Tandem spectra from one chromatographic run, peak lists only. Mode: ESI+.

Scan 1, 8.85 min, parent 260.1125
- >50%: 229.049; 227.073
- 15-50%: 256.097; 231.048; 229.098; 228.077; 227.030; 205.086; 177.091; 139.986

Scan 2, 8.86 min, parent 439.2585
- >50%: 409.693; 409.187; 239.151
- 15-50%: 432.184; 418.191; 400.933; 400.448; 400.184; 153.960; 133.080

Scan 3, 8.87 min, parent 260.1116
- >50%: 248.088; 231.100; 229.055; 227.073; 210.081; 206.119; 204.061; 202.055; 199.938; 139.992

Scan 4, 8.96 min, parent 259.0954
- >50%: 259.093
- 15-50%: 229.044
- 4-15%: 243.072; 230.053; 199.066; 189.054; 182.040; 150.934; 111.123; 84.963

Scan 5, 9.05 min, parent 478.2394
- >50%: 478.237; 250.159
- 15-50%: 422.175; 251.162; 235.138
- 4-15%: 316.207; 260.144; 234.127; 220.113; 175.037

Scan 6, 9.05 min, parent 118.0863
- >50%: 118.087
- 4-15%: 99.511

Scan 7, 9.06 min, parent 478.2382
- >50%: 478.240; 250.159
- 15-50%: 251.162
- 4-15%: 422.174; 354.115; 316.207; 235.135; 234.127; 220.114; 213.050

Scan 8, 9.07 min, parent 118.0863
- >50%: 118.085
- 4-15%: 104.519

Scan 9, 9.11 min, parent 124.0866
- >50%: 124.086
- <4%: 84.957

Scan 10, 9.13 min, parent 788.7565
- >50%: 278.246
- 4-15%: 533.502; 279.250
- <4%: 535.520; 534.499; 530.490; 402.865

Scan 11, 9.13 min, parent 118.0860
- >50%: 118.086
- 4-15%: 117.980; 117.955; 117.066

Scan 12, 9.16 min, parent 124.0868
- >50%: 124.086
- 4-15%: 124.053; 124.032; 123.094
- <4%: 124.140; 123.907

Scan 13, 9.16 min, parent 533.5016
- >50%: 278.248
- 4-15%: 520.100; 501.592; 492.107; 483.653; 464.302; 416.775; 279.252; 256.271; 190.098

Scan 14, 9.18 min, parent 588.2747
- >50%: 316.206; 250.156
- 15-50%: 548.768; 317.205; 251.170; 246.131; 234.127; 194.099
- 4-15%: 295.196; 168.080

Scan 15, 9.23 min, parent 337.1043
- >50%: 337.106
- 4-15%: 330.863; 323.886; 311.115; 236.013; 151.083; 117.115
- <4%: 198.020; 80.948; 79.053

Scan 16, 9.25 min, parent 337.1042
- >50%: 337.105
- 4-15%: 330.199; 329.202; 319.230; 311.187; 217.083; 214.917; 195.098

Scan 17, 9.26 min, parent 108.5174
- >50%: 87.005
- 15-50%: 99.013; 98.014; 96.009

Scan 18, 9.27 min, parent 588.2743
- >50%: 316.205; 250.157
- 15-50%: 251.158; 246.128
- 4-15%: 317.204; 274.160; 260.146; 247.136; 244.118; 222.128

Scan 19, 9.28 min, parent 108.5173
- >50%: 87.003
- 15-50%: 104.035; 96.010; 90.950; 86.009; 78.001

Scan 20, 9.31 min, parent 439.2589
- >50%: 341.121; 332.117
- 15-50%: 350.130; 313.142
- 4-15%: 387.115; 381.196; 375.157; 341.298; 334.122; 165.071

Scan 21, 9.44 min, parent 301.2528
- >50%: 301.254; 283.286; 282.278
- 15-50%: 291.167; 288.093; 265.262; 241.057; 179.132; 175.041; 111.118

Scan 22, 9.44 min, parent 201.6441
- >50%: 200.116; 199.144; 188.133; 187.811; 176.981; 170.126; 169.938; 137.961; 128.955
- 15-50%: 115.975

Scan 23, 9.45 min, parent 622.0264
- >50%: 622.033
- 15-50%: 337.095
- 4-15%: 558.021; 540.001; 475.994; 443.177; 393.964; 331.192; 311.941; 285.946

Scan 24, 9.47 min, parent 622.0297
- >50%: 622.028
- 4-15%: 559.008; 540.003; 531.693; 411.977; 343.182; 338.105; 337.105; 287.956; 245.946

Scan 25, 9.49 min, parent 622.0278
- >50%: 622.030
- 15-50%: 338.104; 337.105
- 4-15%: 555.449; 540.013; 457.166; 327.961; 247.999; 247.945; 180.957

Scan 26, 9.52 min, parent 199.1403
- >50%: 176.978; 135.944; 128.951; 114.093
- 15-50%: 199.139; 178.049; 176.949; 170.124; 170.011; 111.077

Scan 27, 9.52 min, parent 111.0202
- >50%: 97.011
- 15-50%: 111.021; 109.021; 106.012; 88.005; 87.002
- 4-15%: 107.012; 99.014; 98.006; 91.948

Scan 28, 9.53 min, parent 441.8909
- >50%: 441.892; 301.757; 301.253
- 4-15%: 383.440; 303.750; 302.255; 301.168; 281.952; 250.164; 188.130

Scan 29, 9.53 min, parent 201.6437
- >50%: 190.132; 188.133
- 15-50%: 199.151; 196.845; 196.823; 193.007; 179.127; 178.858; 178.827; 169.121

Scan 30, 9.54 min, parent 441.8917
- >50%: 441.889; 301.254
- 15-50%: 301.755
- 4-15%: 332.152; 322.259; 310.255; 304.251; 302.251; 169.863; 90.976

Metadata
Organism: Citrus sinensis
Instrument: maXis 4G
Study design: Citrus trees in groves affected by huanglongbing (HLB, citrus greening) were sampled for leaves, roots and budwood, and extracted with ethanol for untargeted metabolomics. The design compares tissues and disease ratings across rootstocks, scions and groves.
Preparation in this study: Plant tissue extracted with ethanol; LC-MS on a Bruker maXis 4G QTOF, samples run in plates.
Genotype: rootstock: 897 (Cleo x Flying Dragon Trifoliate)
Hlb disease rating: 4
Strain: Ruby Red
Material: Roots
Health: Sick
Title: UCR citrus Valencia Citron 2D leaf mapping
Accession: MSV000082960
